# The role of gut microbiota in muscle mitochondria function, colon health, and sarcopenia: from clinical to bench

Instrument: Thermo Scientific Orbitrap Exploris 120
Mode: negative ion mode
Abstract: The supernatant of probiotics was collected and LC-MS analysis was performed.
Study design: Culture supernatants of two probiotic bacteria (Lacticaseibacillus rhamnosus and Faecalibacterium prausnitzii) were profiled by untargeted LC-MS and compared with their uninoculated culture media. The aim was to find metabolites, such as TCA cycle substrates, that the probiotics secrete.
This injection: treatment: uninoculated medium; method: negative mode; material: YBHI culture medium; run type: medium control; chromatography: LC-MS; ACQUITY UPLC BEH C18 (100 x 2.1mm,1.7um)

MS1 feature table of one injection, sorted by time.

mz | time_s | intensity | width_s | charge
221.0 | 134 | 1.0e6 | 6 | -
830.5 | 134 | 8.2e5 | 3 | 1
570.3 | 134 | 4.8e5 | 9 | -
355.1 | 134 | 1.8e5 | 4 | -
193.1 | 134 | 1.9e6 | 4 | 1
334.2 | 134 | 1.2e6 | 7 | 1
627.4 | 134 | 3.5e5 | 2 | -
258.0 | 134 | 3.2e5 | 6 | -
461.2 | 134 | 2.9e5 | 7 | -
296.1 | 134 | 1.8e5 | 5 | -
913.5 | 134 | 1.5e5 | 3 | -
358.1 | 135 | 2.5e6 | 3 | 1
322.2 | 135 | 1.4e6 | 3 | -
525.3 | 135 | 1.2e6 | 5 | 1
350.2 | 135 | 1.1e6 | 3 | -
429.3 | 135 | 1.1e6 | 7 | -
261.1 | 135 | 7.8e5 | 4 | 1
428.2 | 135 | 4.8e5 | 7 | -
527.2 | 135 | 4.6e5 | 3 | -
689.4 | 135 | 3.8e5 | 5 | -
649.4 | 135 | 3.8e5 | 6 | -
324.2 | 135 | 3.2e5 | 2 | -
145.1 | 135 | 2.8e5 | 3 | -
136.1 | 135 | 2.6e5 | 4 | -
769.4 | 135 | 2.5e5 | 3 | 1
220.1 | 135 | 2.4e5 | 7 | -
237.1 | 135 | 2.4e5 | 3 | -
291.1 | 135 | 2.3e5 | 3 | -
756.5 | 135 | 1.9e5 | 3 | -
899.5 | 135 | 1.9e5 | 7 | -
328.2 | 136 | 2.0e6 | 3 | -
366.2 | 136 | 1.5e6 | 3 | 1
661.4 | 136 | 1.2e6 | 3 | 1
185.1 | 136 | 1.1e6 | 3 | -
820.5 | 136 | 8.7e5 | 4 | 1
368.2 | 136 | 5.3e5 | 3 | -
979.6 | 136 | 4.7e5 | 3 | 1
393.2 | 136 | 3.6e5 | 4 | -
524.3 | 136 | 3.1e5 | 10 | -
894.5 | 136 | 2.7e5 | 3 | -
